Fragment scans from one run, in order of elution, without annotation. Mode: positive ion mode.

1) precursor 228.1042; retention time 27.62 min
```text
> 81.963[6]
> 137.158[4]
> 139.853[7]
> 144.018[4]
> 146.092[9]
> 153.038[11]
> 168.158[34]
> 169.115[18]
> 170.129[35]
> 175.145[13]
> 180.001[4]
> 186.120[19]
> 187.173[21]
> 192.200[35]
> 193.195[18]
> 199.801[4]
> 210.158[100]
> 211.200[62]
```

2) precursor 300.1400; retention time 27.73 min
```text
> 137.093[7]
> 168.090[5]
> 194.175[5]
> 196.808[7]
> 205.239[6]
> 206.130[4]
> 210.159[5]
> 221.257[6]
> 226.248[5]
> 232.020[9]
> 235.210[12]
> 240.179[33]
> 253.947[7]
> 256.299[9]
> 259.150[13]
> 282.113[48]
> 283.218[100]
> 300.142[76]
```

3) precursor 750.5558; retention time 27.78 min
```text
> 522.489[6]
> 547.424[6]
> 614.366[8]
> 620.255[6]
> 663.448[16]
> 664.600[11]
> 665.335[10]
> 687.415[14]
> 690.355[21]
> 691.569[7]
> 692.351[9]
> 693.412[6]
> 714.519[8]
> 715.548[16]
> 732.090[45]
> 732.753[94]
> 733.557[25]
> 750.546[100]
```

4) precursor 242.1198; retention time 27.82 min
```text
> 93.053[6]
> 98.106[9]
> 100.017[5]
> 112.098[4]
> 128.113[5]
> 142.039[4]
> 152.149[4]
> 169.184[42]
> 182.058[64]
> 182.890[16]
> 184.177[12]
> 197.222[6]
> 199.165[11]
> 200.114[27]
> 206.112[8]
> 214.158[5]
> 224.132[100]
> 225.176[21]
```

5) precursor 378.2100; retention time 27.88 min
```text
> 97.064[57]
> 99.044[41]
> 111.080[36]
> 148.967[25]
> 154.978[25]
> 261.043[44]
> 262.046[100]
> 280.057[71]
> 286.101[23]
> 286.737[28]
> 360.105[32]
> 360.232[35]
> 364.144[26]
```

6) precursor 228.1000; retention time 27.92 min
```text
> 84.039[11]
> 99.112[6]
> 111.002[7]
> 134.087[6]
> 154.087[9]
> 168.127[23]
> 169.113[13]
> 170.211[36]
> 174.078[11]
> 182.203[38]
> 183.136[15]
> 187.058[7]
> 192.170[32]
> 193.200[37]
> 193.946[7]
> 209.178[11]
> 210.123[100]
> 211.209[56]
```

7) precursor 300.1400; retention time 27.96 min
```text
> 96.085[24]
> 109.066[14]
> 114.022[13]
> 123.132[16]
> 168.087[32]
> 183.219[13]
> 185.873[12]
> 212.053[16]
> 240.214[17]
> 241.131[41]
> 242.047[54]
> 245.095[22]
> 246.218[13]
> 253.929[46]
> 256.200[12]
> 264.245[26]
> 282.210[100]
> 283.318[54]
```

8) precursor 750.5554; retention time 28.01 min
```text
> 358.186[20]
> 536.135[19]
> 620.385[15]
> 629.702[18]
> 661.733[16]
> 662.582[21]
> 663.474[31]
> 665.428[40]
> 675.457[16]
> 679.913[15]
> 692.477[49]
> 706.037[16]
> 715.347[35]
> 723.642[27]
> 731.761[60]
> 732.653[100]
> 733.555[77]
> 744.874[15]
```

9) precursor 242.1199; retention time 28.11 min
```text
> 98.096[7]
> 151.059[4]
> 154.062[7]
> 156.047[5]
> 164.104[8]
> 168.219[5]
> 169.074[29]
> 172.043[6]
> 180.110[7]
> 182.051[76]
> 183.034[10]
> 184.177[19]
> 196.219[4]
> 199.144[9]
> 200.009[23]
> 206.168[5]
> 224.208[100]
> 225.230[27]
```

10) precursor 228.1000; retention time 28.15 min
```text
> 109.096[5]
> 112.101[8]
> 129.124[12]
> 152.124[8]
> 156.112[9]
> 164.163[6]
> 167.211[6]
> 168.066[23]
> 169.110[18]
> 170.088[46]
> 182.084[43]
> 185.138[8]
> 185.984[34]
> 186.910[18]
> 192.157[20]
> 193.118[26]
> 210.115[100]
> 211.086[51]
```

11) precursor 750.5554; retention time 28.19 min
```text
> 92.076[69]
> 92.081[67]
> 132.071[79]
> 223.751[71]
> 230.114[81]
> 252.287[81]
> 273.928[86]
> 314.222[100]
> 435.712[79]
> 573.740[82]
```

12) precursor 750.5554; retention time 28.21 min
```text
> 502.701[11]
> 520.516[10]
> 558.849[15]
> 646.342[9]
> 662.479[11]
> 663.482[19]
> 665.239[15]
> 674.626[9]
> 676.617[9]
> 687.460[14]
> 690.485[16]
> 691.557[11]
> 693.385[13]
> 714.428[17]
> 715.689[20]
> 723.682[10]
> 732.503[100]
> 733.612[56]
```

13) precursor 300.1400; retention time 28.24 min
```text
> 139.029[17]
> 152.099[25]
> 170.014[7]
> 174.042[11]
> 186.079[6]
> 200.097[37]
> 209.114[19]
> 212.941[7]
> 223.086[6]
> 225.256[23]
> 227.243[14]
> 234.089[25]
> 237.047[6]
> 240.075[71]
> 254.211[14]
> 258.210[26]
> 282.215[100]
> 283.135[91]
```

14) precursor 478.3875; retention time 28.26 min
```text
> 241.117[14]
> 297.165[12]
> 343.093[36]
> 347.071[27]
> 348.089[15]
> 349.147[35]
> 391.298[16]
> 393.110[15]
> 405.306[23]
> 417.256[14]
> 418.198[30]
> 419.191[39]
> 420.232[19]
> 421.254[17]
> 443.272[20]
> 459.658[24]
> 460.310[100]
> 461.204[78]
```

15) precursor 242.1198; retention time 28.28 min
```text
> 98.132[8]
> 123.097[12]
> 141.993[8]
> 160.055[9]
> 168.161[12]
> 169.106[24]
> 182.057[72]
> 183.117[16]
> 184.102[31]
> 186.073[7]
> 196.097[33]
> 197.202[11]
> 200.043[34]
> 206.133[8]
> 207.217[21]
> 214.034[10]
> 224.234[100]
> 225.140[44]
```

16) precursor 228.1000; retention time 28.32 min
```text
> 97.084[6]
> 139.178[5]
> 140.058[8]
> 142.043[9]
> 156.105[12]
> 168.072[13]
> 169.118[48]
> 170.079[32]
> 182.123[11]
> 186.132[15]
> 186.982[20]
> 192.151[43]
> 193.147[13]
> 194.028[5]
> 199.943[15]
> 208.968[10]
> 210.140[100]
> 211.124[57]
```

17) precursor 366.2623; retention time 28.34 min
```text
> 91.019[26]
> 95.085[26]
> 96.998[28]
> 104.928[30]
> 109.101[52]
> 113.874[27]
> 118.107[31]
> 123.117[47]
> 133.910[26]
> 185.916[28]
> 284.293[36]
> 306.166[45]
> 320.288[49]
> 348.220[100]
> 348.320[35]
> 362.062[30]
```

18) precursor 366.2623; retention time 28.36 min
```text
> 123.140[8]
> 155.050[5]
> 195.158[8]
> 252.233[8]
> 253.110[11]
> 264.185[10]
> 278.306[9]
> 279.117[11]
> 280.878[11]
> 306.031[27]
> 307.205[14]
> 308.192[12]
> 309.176[16]
> 321.170[6]
> 330.231[9]
> 331.240[10]
> 348.155[100]
> 349.247[39]
```

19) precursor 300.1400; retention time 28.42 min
```text
> 109.001[10]
> 110.933[10]
> 155.086[17]
> 156.117[16]
> 165.153[19]
> 211.005[12]
> 213.117[18]
> 238.182[14]
> 240.081[37]
> 241.194[15]
> 253.059[9]
> 254.277[10]
> 258.200[16]
> 264.140[24]
> 265.145[41]
> 271.100[13]
> 282.229[100]
> 283.198[99]
```

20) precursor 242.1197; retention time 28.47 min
```text
> 95.999[6]
> 125.083[5]
> 154.155[12]
> 156.009[10]
> 168.020[8]
> 169.045[24]
> 172.001[6]
> 181.199[8]
> 182.073[85]
> 182.926[23]
> 184.162[15]
> 195.196[6]
> 196.244[16]
> 200.067[29]
> 206.204[15]
> 207.055[15]
> 224.082[100]
> 225.149[46]
```

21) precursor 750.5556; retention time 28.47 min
```text
> 104.063[100]
> 186.979[83]
> 227.967[74]
> 229.930[80]
> 365.353[92]
> 391.927[98]
> 465.492[88]
> 556.525[88]
> 589.377[87]
```

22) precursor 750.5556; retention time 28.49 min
```text
> 365.189[16]
> 476.372[19]
> 560.428[16]
> 578.331[17]
> 615.499[18]
> 618.184[17]
> 620.313[18]
> 663.498[56]
> 665.179[42]
> 689.723[17]
> 690.519[32]
> 691.501[29]
> 692.286[52]
> 714.513[19]
> 715.674[20]
> 731.661[43]
> 732.701[100]
> 733.655[64]
```

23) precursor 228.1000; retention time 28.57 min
```text
> 108.135[5]
> 112.081[7]
> 123.975[7]
> 133.919[8]
> 139.097[11]
> 155.055[7]
> 156.121[12]
> 167.966[45]
> 168.982[36]
> 170.018[40]
> 186.060[10]
> 186.904[20]
> 192.196[17]
> 193.095[22]
> 200.134[8]
> 210.033[100]
> 211.161[66]
> 228.101[9]
```

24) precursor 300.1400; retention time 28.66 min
```text
> 95.084[6]
> 96.980[6]
> 113.043[11]
> 129.976[12]
> 163.139[7]
> 168.072[16]
> 177.193[9]
> 178.102[5]
> 186.970[4]
> 208.000[19]
> 236.056[4]
> 239.963[39]
> 256.088[11]
> 258.087[10]
> 264.147[4]
> 282.115[39]
> 283.163[100]
> 300.143[98]
```

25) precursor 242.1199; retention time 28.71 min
```text
> 106.030[8]
> 114.127[7]
> 123.028[6]
> 124.094[7]
> 169.086[19]
> 182.017[100]
> 183.157[12]
> 184.082[17]
> 196.248[26]
> 197.121[7]
> 198.144[7]
> 200.077[33]
> 206.213[8]
> 214.113[10]
> 224.107[91]
> 225.091[27]
> 226.203[6]
> 242.124[15]
```

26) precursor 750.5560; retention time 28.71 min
```text
> 94.047[55]
> 108.899[54]
> 110.107[53]
> 153.053[49]
> 207.223[50]
> 294.880[46]
> 318.832[43]
> 318.859[47]
> 638.580[52]
> 740.922[52]
> 750.554[100]
```

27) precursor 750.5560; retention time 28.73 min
```text
> 413.414[11]
> 560.267[11]
> 614.200[32]
> 632.419[10]
> 636.922[13]
> 663.493[24]
> 665.338[21]
> 666.291[13]
> 674.286[11]
> 676.486[17]
> 690.635[16]
> 692.334[29]
> 714.219[15]
> 714.971[12]
> 731.611[14]
> 732.645[81]
> 733.616[29]
> 750.555[100]
```

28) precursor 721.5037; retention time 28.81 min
```text
> 123.041[100]
> 181.082[52]
> 195.098[62]
> 207.106[33]
> 255.120[60]
> 270.710[28]
> 337.400[34]
> 339.193[37]
> 357.144[71]
> 371.163[95]
> 372.171[42]
> 373.161[31]
> 469.191[59]
> 481.411[35]
> 504.707[32]
> 566.744[32]
> 632.153[48]
> 658.248[47]
```

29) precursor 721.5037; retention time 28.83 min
```text
> 385.227[17]
> 519.440[17]
> 585.287[25]
> 591.185[25]
> 595.432[41]
> 607.367[19]
> 621.393[31]
> 633.176[22]
> 636.272[42]
> 647.488[28]
> 661.469[99]
> 662.787[26]
> 663.619[27]
> 675.316[39]
> 687.434[18]
> 702.846[31]
> 703.657[100]
> 704.592[18]
```

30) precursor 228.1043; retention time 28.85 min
```text
> 100.007[11]
> 116.006[12]
> 123.059[10]
> 126.159[9]
> 127.099[8]
> 139.054[19]
> 142.115[8]
> 146.085[9]
> 168.073[67]
> 170.078[75]
> 182.096[46]
> 183.974[14]
> 186.941[24]
> 192.224[62]
> 193.158[8]
> 199.982[18]
> 210.240[100]
> 211.213[70]
```

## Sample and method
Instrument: LTQ Velos ETD
Run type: blank
Method: lipidomics LC-MS/MS positive mode
Dataset: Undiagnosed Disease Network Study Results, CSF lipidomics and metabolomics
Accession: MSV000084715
